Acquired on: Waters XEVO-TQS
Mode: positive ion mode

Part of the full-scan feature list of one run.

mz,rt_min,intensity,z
184.036,1.37,1.4e7,-
201.190,1.37,1.4e7,-
183.716,1.37,1.2e7,-
146.847,1.37,8.5e6,-
309.876,1.37,5.8e6,-
309.812,1.42,5.5e6,-
310.068,1.42,5.0e6,-
309.748,1.42,5.0e6,-
123.996,1.42,4.9e6,-
145.055,1.48,1.6e7,-
183.908,1.48,1.5e7,-
225.961,1.48,6.7e6,-
225.769,1.48,6.0e6,-
226.025,1.48,5.7e6,-
225.897,1.48,5.0e6,-
368.060,1.48,4.9e6,-
332.919,1.53,1.7e7,-
304.371,1.53,7.3e6,-
201.574,1.53,6.2e6,-
345.913,1.53,6.1e6,-
181.411,1.53,5.9e6,-
226.089,1.53,5.7e6,-
154.976,1.53,4.9e6,-
331.767,1.58,3.7e7,-
333.047,1.58,1.7e7,-
332.663,1.58,1.3e7,-
360.635,1.58,9.3e6,-
333.559,1.58,8.8e6,-
59.156,1.58,8.8e6,-
303.987,1.58,8.6e6,-
360.891,1.58,8.2e6,-
304.179,1.58,8.0e6,-
303.923,1.58,7.6e6,-
303.795,1.58,7.0e6,-
333.623,1.58,6.2e6,-
304.435,1.58,5.8e6,-
304.819,1.58,5.6e6,-
123.868,1.58,5.4e6,-
156.832,1.58,5.1e6,-
368.124,1.58,4.9e6,-
